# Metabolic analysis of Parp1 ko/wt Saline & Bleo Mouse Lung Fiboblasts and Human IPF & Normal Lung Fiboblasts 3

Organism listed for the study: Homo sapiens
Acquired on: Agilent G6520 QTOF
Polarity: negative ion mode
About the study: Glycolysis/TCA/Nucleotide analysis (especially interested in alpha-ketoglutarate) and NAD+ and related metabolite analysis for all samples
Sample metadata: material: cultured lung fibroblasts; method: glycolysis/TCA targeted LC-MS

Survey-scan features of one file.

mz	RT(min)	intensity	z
249.035	0.61	4.3e3	-
171.137	0.69	1.9e3	-
249.033	0.76	4.3e3	-
151.053	0.87	2.5e3	-
285.100	1.36	2.5e3	-
249.034	1.59	4.1e3	-
574.477	1.74	2.4e3	-
242.175	1.76	4.7e3	1
285.100	1.76	2.5e3	-
437.287	1.79	5.8e3	1
413.246	1.79	2.8e3	1
249.035	1.89	4.0e3	-
154.946	1.91	2.0e3	-
461.233	1.96	1.9e3	-
413.248	2.02	3.9e3	1
253.093	2.04	2.2e3	1
734.533	2.07	6.8e3	1
695.310	2.07	5.1e3	1
597.527	2.07	4.8e3	1
465.316	2.07	1.8e3	-
572.479	2.09	1.4e4	1
880.020	2.09	1.4e4	-
1062.017	2.09	2.9e3	1
261.060	2.09	2.0e3	-
908.051	2.09	1.9e3	1
367.215	2.09	1.8e3	-
586.495	2.11	1.0e4	1
610.539	2.11	6.2e3	1
367.213	2.11	1.8e3	-
596.524	2.12	1.1e4	-
703.549	2.12	2.9e3	-
554.343	2.12	2.8e3	-
827.591	2.12	2.8e3	-
685.543	2.12	2.2e3	1
776.574	2.14	2.4e3	-
437.289	2.16	1.8e4	1
461.287	2.16	4.7e3	1
299.179	2.16	3.0e3	-
706.632	2.16	2.6e3	1
580.358	2.16	2.1e3	-
869.614	2.16	2.1e3	1
852.609	2.17	6.4e3	-
816.563	2.17	3.5e3	-
820.594	2.17	2.4e3	1
794.553	2.17	2.4e3	-
763.581	2.17	2.3e3	-
759.574	2.17	2.1e3	1
465.320	2.17	2.0e3	-
389.291	2.19	4.3e3	-
828.575	2.21	2.9e3	-
550.518	2.21	2.7e3	-
802.566	2.21	2.5e3	-
824.578	2.21	2.3e3	1
575.483	2.21	2.1e3	1
838.568	2.21	2.1e3	-
475.360	2.21	2.1e3	-
59.014	2.22	1.9e4	1
242.175	2.22	1.0e4	1
761.579	2.22	9.1e3	1
818.588	2.22	8.1e3	1
792.570	2.22	6.3e3	1
790.561	2.22	6.0e3	1
826.589	2.22	5.1e3	-
698.555	2.22	4.2e3	1
536.503	2.22	4.1e3	1
868.603	2.22	4.1e3	1
588.493	2.22	3.9e3	-
853.612	2.22	3.9e3	1
866.590	2.22	3.7e3	1
415.303	2.22	3.4e3	-
850.594	2.22	3.2e3	1
778.584	2.22	3.0e3	1
758.577	2.22	2.6e3	-
817.571	2.22	1.9e3	-
840.574	2.24	5.7e3	1
804.600	2.24	4.1e3	1
165.041	2.24	3.7e3	-
303.231	2.24	3.1e3	1
566.379	2.24	3.1e3	-
387.276	2.24	2.4e3	-
844.596	2.24	2.4e3	1
542.338	2.24	2.3e3	1
401.324	2.26	3.7e3	-
283.202	2.26	2.5e3	-
867.592	2.26	2.2e3	-
449.345	2.26	1.9e3	-
157.123	2.27	7.3e3	1
239.158	2.27	5.7e3	-
336.326	2.27	2.5e3	1
417.319	2.27	2.2e3	-
570.464	2.27	1.9e3	-
413.250	2.29	3.8e3	1
463.304	2.29	3.2e3	-
341.305	2.29	2.8e3	-
418.110	2.31	1.2e4	1
315.289	2.31	1.9e3	-
185.111	2.32	3.5e3	-
343.169	2.34	2.3e3	-
205.158	2.37	2.2e3	-
445.185	2.39	2.2e4	1
